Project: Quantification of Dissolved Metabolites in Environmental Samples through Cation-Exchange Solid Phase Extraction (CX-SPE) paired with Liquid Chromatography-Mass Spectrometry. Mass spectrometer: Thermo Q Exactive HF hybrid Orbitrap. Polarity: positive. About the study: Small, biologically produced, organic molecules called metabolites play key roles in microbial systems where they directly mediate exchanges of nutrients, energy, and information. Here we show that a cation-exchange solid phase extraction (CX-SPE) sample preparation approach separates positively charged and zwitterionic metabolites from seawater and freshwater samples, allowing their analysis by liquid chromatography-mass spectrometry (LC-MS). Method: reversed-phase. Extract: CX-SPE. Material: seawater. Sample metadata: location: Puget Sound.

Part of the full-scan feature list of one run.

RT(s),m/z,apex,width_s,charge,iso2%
101,392.059,1.3e5,5,-,-
101,351.033,1.6e5,6,-,-
101,236.186,1.1e5,4,-,-
102,286.051,2.1e5,3,-,-
102,183.989,6.6e4,10,-,-
102,178.123,6.6e4,12,-,-
102,144.102,2.6e5,4,-,-
102,139.076,1.6e5,12,-,-
102,197.129,1.2e5,3,-,-
103,190.144,3.5e5,4,1,-
103,213.110,1.8e5,4,-,-
103,136.112,1.1e5,10,-,-
103,191.128,9.6e4,5,-,-
103,172.957,2.9e5,355,-,-
103,258.170,2.6e5,3,-,-
103,142.080,6.5e4,22,-,-
104,110.522,1.2e5,9,-,-
104,99.014,9.2e4,4,-,-
104,211.116,8.9e4,5,-,-
104,111.056,1.2e5,5,-,-
104,147.055,1.0e5,4,-,-
104,184.133,1.1e5,8,-,-
105,189.066,1.1e5,4,-,-
105,114.074,8.7e4,4,-,-
105,245.136,6.5e4,6,-,-
105,170.118,2.0e5,5,-,-
105,188.128,1.1e5,4,-,-
105,157.086,1.1e5,7,-,-
105,142.123,8.2e4,4,-,-
106,99.014,7.6e4,2,-,-
106,125.060,3.1e5,4,-,-
106,210.170,9.2e4,4,-,-
106,143.070,9.2e4,6,-,-
106,238.202,3.9e5,6,1,-
106,193.144,3.2e5,6,1,-
106,237.936,1.9e5,3,-,-
106,141.102,9.1e4,4,-,-
107,223.957,2.8e5,3,-,-
107,99.014,7.0e4,1,-,-
107,93.070,1.6e5,7,-,-
107,113.097,2.9e5,4,-,-
108,197.129,2.0e5,3,-,-
109,130.159,7.0e4,6,-,-
109,117.103,3.1e5,5,-,-
109,183.989,6.9e4,14,-,-
110,151.073,1.8e5,3,-,-
110,157.086,9.9e4,2,-,-
110,150.055,8.6e4,4,-,-
110,121.029,8.6e4,3,-,-
111,168.138,3.8e5,4,1,-
111,144.081,1.3e5,6,-,-
111,153.091,1.5e5,9,-,-
111,99.014,9.2e4,6,-,-
112,163.050,1.5e5,3,-,-
112,246.170,2.9e5,4,1,-
113,183.102,2.5e5,4,-,-
113,223.097,8.1e4,4,-,-
113,140.071,9.8e4,4,-,-
113,224.128,8.6e4,7,-,-
113,163.039,1.0e5,7,-,-
113,208.133,7.9e4,5,-,-
115,167.068,9.0e4,4,-,-
115,157.086,1.1e5,2,-,-
115,351.033,8.5e4,6,-,-
116,111.045,2.8e5,5,-,-
116,110.522,1.2e5,5,-,-
116,160.031,1.1e5,4,-,-
116,205.097,9.0e4,3,-,-
116,188.071,7.8e4,4,-,-
116,148.523,1.1e5,4,-,-
116,210.113,9.6e4,4,-,-
117,213.278,8.7e4,4,-,-
117,214.906,8.2e4,4,-,-
117,165.091,7.7e4,18,-,-
118,131.118,1.4e5,3,-,-
118,250.051,7.3e4,32,-,-
118,157.086,1.0e5,12,-,-
118,206.056,7.1e4,4,-,-
119,183.989,7.3e4,9,-,-
119,159.113,3.7e5,4,-,-
119,137.108,1.5e5,5,-,-
119,99.014,9.0e4,8,-,-
119,203.139,1.6e5,3,-,-
119,171.065,9.0e4,6,-,-
120,227.176,3.1e5,4,1,-
120,152.071,2.1e5,4,1,-
121,151.091,1.4e5,1,-,-
121,169.102,3.0e5,1,-,-
121,110.522,1.5e5,6,-,-
121,230.085,3.2e5,4,1,-
121,178.050,1.1e5,6,-,-
121,99.014,9.2e4,4,-,-
121,155.529,7.0e4,7,-,-
122,191.084,1.3e5,2,-,-
122,167.034,1.3e5,7,-,-
122,153.026,7.7e4,7,-,-
122,182.081,6.9e4,14,-,-
122,144.552,1.0e5,3,-,-
122,170.106,7.9e4,4,-,-
122,203.059,6.9e4,4,-,-
